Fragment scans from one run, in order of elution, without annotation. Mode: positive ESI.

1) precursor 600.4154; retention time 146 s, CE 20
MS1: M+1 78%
107.0886:39
109.0688:39
121.0923:53
133.1017:34
145.1020:51
147.0848:73
157.1035:80
167.1048:39
171.1151:58
175.1026:100
183.1206:38
187.1473:33
197.1280:59
233.1546:36

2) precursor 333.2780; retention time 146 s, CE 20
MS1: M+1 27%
105.0709:4
109.0294:6
112.9906:4
123.0811:3
125.0576:3
130.0676:3
135.1227:3
151.0690:5
207.1389:9
221.1604:3
247.2029:4
259.2447:4
315.2411:3
333.2805:100

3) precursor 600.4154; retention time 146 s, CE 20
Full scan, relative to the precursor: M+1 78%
107.0857:34
121.0939:47
121.1047:54
157.1016:42
159.1167:52
173.1341:54
186.1324:39
195.1146:44
199.1476:67
203.1419:41
211.1460:46
221.1492:51
262.1403:100
338.1860:35

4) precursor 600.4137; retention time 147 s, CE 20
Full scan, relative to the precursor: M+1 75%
105.0729:40
107.0860:100
121.1062:55
143.0837:42
145.0988:38
167.1048:63
169.1048:56
185.1301:45
191.1451:39
197.1288:76
213.1744:39
233.1305:73
233.1564:41
255.1757:57

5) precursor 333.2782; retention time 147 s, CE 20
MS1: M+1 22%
107.0826:8
109.0257:3
109.0653:3
123.0483:6
123.0807:4
136.0555:5
137.0975:4
138.1034:3
207.1339:9
207.1723:24
221.1423:5
263.2237:4
318.2367:7
333.2744:100

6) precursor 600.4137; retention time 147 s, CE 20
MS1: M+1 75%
105.0717:50
109.1013:51
121.1041:75
147.1193:60
157.1003:100
157.1124:49
159.1181:66
171.1126:49
173.1297:86
186.1418:43
217.1161:89
222.1393:43
223.1428:50
255.1761:75

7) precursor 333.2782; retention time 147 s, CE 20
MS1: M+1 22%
105.0666:3
121.1030:3
122.0277:4
133.0986:3
180.1392:3
207.1590:3
207.1816:4
208.1466:5
208.1920:3
245.2199:2
249.1852:4
250.1814:2
318.2197:3
333.2780:100

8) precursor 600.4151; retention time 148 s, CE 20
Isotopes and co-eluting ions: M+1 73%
105.0709:74
107.0855:60
109.0988:79
121.1034:58
131.0856:55
133.1014:47
157.1036:100
159.1162:49
203.1365:96
222.1266:57
223.1517:48
225.1281:78
255.1681:47
290.7720:94

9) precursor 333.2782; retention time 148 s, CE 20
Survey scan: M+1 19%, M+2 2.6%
107.0466:33
109.0676:74
110.0324:31
121.0645:52
123.0411:74
147.1168:60
161.0459:55
174.8700:98
178.0806:41
181.0854:33
203.0838:40
221.1577:100
249.1917:40
250.1685:36

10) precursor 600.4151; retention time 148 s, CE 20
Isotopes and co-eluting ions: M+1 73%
105.0727:35
107.0859:29
120.0937:36
121.1002:33
147.1171:37
151.0726:33
157.0971:100
159.1184:42
167.1089:31
171.1204:51
203.1471:48
219.1090:37
233.1458:31
319.2452:44

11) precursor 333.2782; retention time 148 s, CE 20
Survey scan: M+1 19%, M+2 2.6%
106.0789:5
109.0373:4
109.0635:4
119.0862:4
149.0244:4
151.9653:9
180.1440:4
233.1930:4
235.1567:5
249.1754:5
333.2802:100

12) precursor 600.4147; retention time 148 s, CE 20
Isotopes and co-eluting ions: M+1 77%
107.0872:84
119.0914:68
121.1040:58
131.0842:54
145.1036:91
157.1014:70
167.0902:100
171.1144:55
183.1184:58
209.1290:58
221.1528:74
249.1722:55
255.1767:57
301.2235:61

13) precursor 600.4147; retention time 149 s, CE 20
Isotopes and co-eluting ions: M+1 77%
105.0719:40
107.0864:64
119.0876:30
123.0840:43
145.1036:58
157.1019:100
167.1102:31
171.1148:55
173.1321:33
221.1587:35
233.1598:37
235.1546:34
255.1768:52
583.4034:32

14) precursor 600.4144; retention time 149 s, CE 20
107.0883:47
119.0845:71
121.1026:64
133.1016:78
145.1078:47
149.0969:46
157.0992:100
159.1205:78
167.1073:53
183.1190:49
208.1195:40
209.1364:61
255.1739:39
521.8757:45

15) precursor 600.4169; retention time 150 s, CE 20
107.0854:57
121.1046:82
133.1021:58
143.0860:62
145.1040:68
157.1029:64
159.1192:50
165.0923:64
167.1079:74
171.1163:100
221.1538:71
233.1513:76
237.1558:61
352.2386:61

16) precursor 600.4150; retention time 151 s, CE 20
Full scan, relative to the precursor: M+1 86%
107.0868:96
119.0875:44
121.1015:57
133.0988:100
143.0807:41
145.1030:73
157.1022:68
167.1087:48
171.1155:74
173.1316:39
197.1328:56
209.1346:54
211.1472:42
221.1570:52

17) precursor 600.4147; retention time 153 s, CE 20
107.0881:48
109.0993:63
119.0862:50
121.1016:53
133.1014:58
143.0847:100
145.1006:68
157.0916:43
159.1131:59
167.1051:57
169.1023:53
171.1199:94
185.1300:67
209.1280:71

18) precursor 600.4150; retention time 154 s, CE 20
105.0716:39
107.0870:61
121.0994:42
121.1050:37
133.1019:39
145.1020:100
157.1005:64
159.1194:62
167.1066:77
171.1165:65
183.1191:42
195.1109:44
197.1325:57
209.1374:34

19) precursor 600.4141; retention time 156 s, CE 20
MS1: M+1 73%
107.0890:48
121.1014:63
131.0854:38
133.1013:43
143.0885:38
145.1053:46
147.1203:47
157.1046:63
161.1002:75
165.0879:38
195.1196:72
221.1561:100
233.1532:50
271.1409:43

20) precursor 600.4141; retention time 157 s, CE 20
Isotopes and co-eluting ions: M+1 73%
107.0857:51
119.0870:42
121.1015:41
133.1009:37
145.1017:53
157.1011:45
195.1127:100
197.1334:51
202.1249:54
233.1567:42
234.1577:39
241.1535:35
303.1967:31
352.2350:37

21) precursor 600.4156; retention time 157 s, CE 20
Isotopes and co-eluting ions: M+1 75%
119.0886:75
121.1004:67
133.1045:46
143.0861:100
145.1045:47
157.0992:80
159.1156:55
171.1169:94
195.1187:62
199.1475:51
221.1567:51
237.1655:53
261.1569:47
321.1986:50

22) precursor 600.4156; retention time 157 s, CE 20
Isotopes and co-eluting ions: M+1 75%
109.0993:32
119.0851:33
131.0887:39
135.1204:27
157.1055:28
171.1193:39
172.1221:25
195.1064:100
197.1322:47
209.1336:26
221.1340:25
221.1559:37
255.1609:72
303.1865:24

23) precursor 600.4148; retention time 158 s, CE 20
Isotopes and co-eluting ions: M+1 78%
107.0881:51
145.1049:37
157.0993:63
165.0968:40
173.1335:52
197.1331:37
203.1436:36
207.1124:37
211.1488:37
221.1539:100
225.1683:37
297.1987:41
352.2317:36
520.3792:57

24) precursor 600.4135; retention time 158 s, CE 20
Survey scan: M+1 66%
107.0882:56
133.1043:100
145.1036:86
147.1212:81
159.1184:87
168.1032:98
174.1053:61
184.1252:62
209.1278:67
221.1532:61
237.1488:74
246.1512:57
289.1980:61
502.3483:69

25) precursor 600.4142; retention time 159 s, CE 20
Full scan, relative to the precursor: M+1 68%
107.0878:28
133.1029:43
143.0928:40
157.0956:30
159.0837:26
207.1246:28
211.1599:26
221.1227:88
221.1506:100
221.1622:50
237.1485:31
287.1971:29
352.2340:37
583.4165:26

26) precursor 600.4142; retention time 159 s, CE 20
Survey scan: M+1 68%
119.0846:33
135.0825:43
143.0897:36
145.0956:56
145.1037:44
159.1157:35
165.0877:37
183.1187:41
195.1094:52
221.1574:84
237.1482:68
255.1806:38
325.2049:51
352.2331:100

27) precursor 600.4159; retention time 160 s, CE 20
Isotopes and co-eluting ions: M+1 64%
133.1015:100
143.0867:49
145.0991:46
159.1173:39
167.1081:42
197.1328:55
205.0952:83
221.1300:46
221.1586:79
237.1533:48
255.1711:62
263.1743:53
293.2339:49
520.3397:41

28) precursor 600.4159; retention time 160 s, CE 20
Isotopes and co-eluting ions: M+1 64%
105.0797:55
121.1051:52
143.0902:73
145.1029:100
147.0804:90
157.1070:47
171.1158:55
211.1494:50
221.1479:45
225.1612:43
233.1587:55
235.1515:60
255.1762:49
287.2159:44

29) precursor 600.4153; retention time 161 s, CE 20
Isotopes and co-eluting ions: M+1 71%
119.0861:60
121.1015:45
129.0625:88
145.1028:100
157.1028:79
159.1198:56
165.0922:76
185.1314:58
195.1191:46
215.1399:59
221.1554:95
237.1522:69
352.2350:44
372.2443:40

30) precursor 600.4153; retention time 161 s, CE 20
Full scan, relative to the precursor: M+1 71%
107.0849:36
117.0724:34
121.1001:42
133.1044:31
157.1065:100
159.1115:33
171.1163:44
173.1351:33
175.1138:34
197.1338:49
203.1394:45
221.1575:74
255.1669:53
348.2495:29

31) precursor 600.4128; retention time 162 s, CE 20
107.0879:38
119.0863:42
131.0873:40
133.1022:37
144.0891:43
145.0968:60
157.1016:44
163.1147:36
165.0918:35
171.1226:67
173.1397:43
185.1324:39
201.1567:79
221.1562:100

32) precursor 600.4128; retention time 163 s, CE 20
119.0890:29
121.1056:65
123.1151:35
133.0946:29
133.1007:31
145.0962:39
145.1050:56
157.0998:100
159.1165:32
165.0894:34
171.1160:85
171.1219:29
203.1398:33
221.1530:59

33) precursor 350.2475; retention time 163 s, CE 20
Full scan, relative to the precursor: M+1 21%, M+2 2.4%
145.0687:21
146.0684:21
155.0816:15
170.0986:24
180.0581:19
196.1065:42
196.1172:68
218.1037:27
219.1100:100
222.1036:47
232.1196:32
332.2352:21
332.2544:15
333.2494:19

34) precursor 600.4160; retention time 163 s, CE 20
105.0718:40
109.1022:33
119.0848:41
133.1003:41
145.1056:56
157.1030:56
163.1120:49
165.0915:44
169.0994:30
187.1461:32
195.1166:36
221.1534:100
225.1297:38
582.3774:49

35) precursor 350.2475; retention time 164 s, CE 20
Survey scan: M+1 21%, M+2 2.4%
146.0605:35
147.0605:35
163.1525:38
168.0742:42
180.0809:69
193.1670:28
219.1031:70
223.0940:34
256.2071:36
306.2452:36
332.2203:100
332.2381:50
332.2635:40
333.2288:48

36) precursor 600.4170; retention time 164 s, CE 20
105.0703:56
107.0879:33
119.0890:40
157.1019:48
159.1141:65
163.1105:44
165.0970:51
197.1279:73
209.1304:39
221.1533:100
222.1424:42
237.1628:42
281.1856:40
311.2179:42

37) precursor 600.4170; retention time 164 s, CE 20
107.0816:46
119.0854:100
133.1010:79
145.0981:70
157.1041:71
171.1172:45
175.1101:50
197.1319:42
221.1578:92
227.1615:93
246.1464:57
253.1551:64
303.1962:46
352.2437:48

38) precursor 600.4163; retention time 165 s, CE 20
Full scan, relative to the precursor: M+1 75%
109.1014:73
119.0891:61
121.1012:58
123.0835:85
133.0996:68
145.1010:71
171.1187:66
199.1416:59
203.1419:54
221.1548:100
279.1712:56
286.1923:67
303.2023:62
352.2298:72

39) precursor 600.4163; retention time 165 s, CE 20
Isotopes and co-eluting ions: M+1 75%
107.0870:98
119.0881:56
121.0981:87
123.0816:67
147.1119:100
159.1203:74
160.0846:55
165.0940:87
211.1508:57
221.1402:80
221.1552:94
248.1132:66
303.1971:58
352.2526:65

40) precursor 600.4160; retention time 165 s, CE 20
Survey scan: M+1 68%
119.0857:47
121.1040:46
143.0830:57
157.1056:49
161.0932:47
165.0926:54
171.1216:57
199.1230:54
215.1341:87
221.1552:100
223.1677:57
255.1652:83
352.2429:81
488.3126:57

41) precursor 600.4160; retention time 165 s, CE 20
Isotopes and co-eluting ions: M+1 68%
107.0868:36
123.0812:37
145.1016:51
147.1164:63
157.1028:100
161.1031:38
171.1170:41
182.1130:46
185.1276:49
199.1457:38
203.1447:75
221.1557:56
223.1487:55
352.2449:36

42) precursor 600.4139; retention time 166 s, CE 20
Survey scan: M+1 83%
119.0826:34
121.0916:42
122.1127:54
145.1031:91
157.1035:38
181.0971:44
184.1208:42
203.1412:67
210.1410:68
221.1400:35
221.1516:100
286.2006:35
352.2350:78
385.2687:77

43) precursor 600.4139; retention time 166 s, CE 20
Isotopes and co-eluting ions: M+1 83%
119.0900:18
121.1007:21
123.0794:19
145.1061:21
157.0969:21
159.1119:20
165.0860:100
165.0954:45
181.1192:18
203.1439:17
221.1516:89
255.1664:25
267.1609:19
352.2353:43

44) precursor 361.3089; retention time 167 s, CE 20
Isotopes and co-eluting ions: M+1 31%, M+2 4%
105.0721:2
109.0278:2
111.0430:3
123.0406:1
125.0600:5
207.1770:5
222.1968:1
234.8351:1
235.1724:1
236.1724:1
249.1814:2
250.1843:1
261.1657:2
361.3070:100

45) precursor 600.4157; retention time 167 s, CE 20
119.0893:22
133.1037:23
151.0763:36
165.0907:25
171.1149:72
175.1468:20
203.1398:18
209.1322:18
221.1527:100
270.1688:24
272.1692:27
291.2106:43
352.2391:18
520.3445:23

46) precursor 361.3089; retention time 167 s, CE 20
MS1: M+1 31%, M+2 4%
105.0710:1
107.0482:2
109.0281:5
109.0648:1
119.0845:1
123.0390:1
123.0468:3
151.0727:1
207.1667:6
207.1783:1
208.1831:1
235.1680:3
249.1845:5
361.3085:100

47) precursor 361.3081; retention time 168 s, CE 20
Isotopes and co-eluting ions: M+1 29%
105.0696:1
107.0484:1
107.0878:1
109.0275:3
109.0632:1
109.0976:1
121.0638:1
123.0443:3
161.1334:1
207.1733:2
235.1697:3
249.1838:6
354.3054:1
361.3076:100

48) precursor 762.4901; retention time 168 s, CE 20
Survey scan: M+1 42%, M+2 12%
137.0537:8
193.1231:8
231.1722:9
277.1774:100
278.1734:15
320.2212:7
589.4438:59
590.4500:36
591.4539:9
617.0245:15
621.4603:37
621.4887:46
622.4709:30
762.4938:8

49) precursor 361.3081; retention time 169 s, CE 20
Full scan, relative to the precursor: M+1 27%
105.0698:1
109.0262:3
109.0684:1
110.1035:1
123.0427:5
125.0595:1
137.0594:1
146.0644:1
207.1729:6
208.1778:1
235.1669:4
249.1837:5
250.1876:1
361.3081:100

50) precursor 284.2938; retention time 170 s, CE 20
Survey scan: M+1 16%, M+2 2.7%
149.5863:100

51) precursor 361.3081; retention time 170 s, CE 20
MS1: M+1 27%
105.0725:1
109.0279:3
121.0296:1
121.0664:1
123.0431:4
133.1042:1
137.0579:1
207.1729:3
208.1745:1
235.1694:4
235.2218:1
249.1868:2
355.0396:2
361.3084:100

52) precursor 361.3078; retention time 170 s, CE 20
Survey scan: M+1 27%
105.0711:1
109.0286:5
109.0686:1
121.0649:1
123.0420:1
125.0616:1
133.1042:1
207.1678:4
235.1654:6
236.1757:1
249.1874:4
250.1916:1
263.2007:1
361.3077:100

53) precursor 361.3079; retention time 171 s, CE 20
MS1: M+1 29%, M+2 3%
105.0712:2
107.0432:2
109.0264:3
109.0656:3
111.0808:1
123.0395:3
133.0959:2
137.0575:1
173.0958:1
207.1709:3
207.1795:2
235.1667:6
249.1879:2
361.3088:100

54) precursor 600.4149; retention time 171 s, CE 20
133.1013:23
147.0840:19
157.0963:17
165.0907:100
185.1321:16
189.1232:15
197.1367:19
203.1447:30
208.1417:20
221.1516:86
222.1527:28
288.0228:37
292.2118:19
520.3613:17

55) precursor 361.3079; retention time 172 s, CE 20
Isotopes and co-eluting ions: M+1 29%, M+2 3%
107.0846:1
109.0214:1
109.0311:2
109.0650:2
123.0371:1
123.0451:1
133.1042:3
207.1764:4
235.1547:2
235.1730:3
235.1804:1
249.1759:2
249.1957:1
361.3088:100

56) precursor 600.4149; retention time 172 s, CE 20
105.0699:13
119.0887:22
121.1019:17
133.1026:15
145.1010:20
147.0794:17
159.1180:17
161.0957:14
165.0909:46
181.1257:22
203.1446:30
221.1541:100
520.3431:21
520.3638:14

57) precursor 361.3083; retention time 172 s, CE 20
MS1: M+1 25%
107.0477:2
109.0296:3
123.0371:1
123.0468:2
128.0625:2
136.0475:1
161.1330:1
207.1670:3
207.1847:3
208.1735:1
249.1704:3
249.1846:4
258.2084:1
361.3084:100

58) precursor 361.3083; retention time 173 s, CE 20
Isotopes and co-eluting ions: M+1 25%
103.0368:1
109.0280:1
109.0341:3
111.0464:2
121.0397:1
123.0450:2
136.0586:2
157.1458:1
207.1804:2
235.1639:11
249.1717:3
250.1910:1
346.2556:2
361.3064:100

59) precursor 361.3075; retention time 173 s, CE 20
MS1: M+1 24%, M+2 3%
105.0730:2
119.0788:4
194.0882:3
207.1714:5
209.1284:4
219.1047:3
223.1009:2
232.0207:3
234.0434:4
235.1628:5
249.1869:4
250.1919:4
346.2426:3
361.3067:100

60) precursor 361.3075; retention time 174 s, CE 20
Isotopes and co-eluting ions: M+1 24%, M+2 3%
107.0453:6
146.0598:2
170.0940:3
181.0928:2
191.0871:2
196.1065:3
207.1719:2
232.1116:4
233.1253:2
235.1768:9
271.2249:3
346.2480:11
347.2432:3
361.3101:100

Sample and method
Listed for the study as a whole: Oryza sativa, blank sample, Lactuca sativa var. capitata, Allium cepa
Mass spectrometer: Waters Xevo G2 Q-Tof
This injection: organism: Houttuynia cordata; tissue: shoot system
Study: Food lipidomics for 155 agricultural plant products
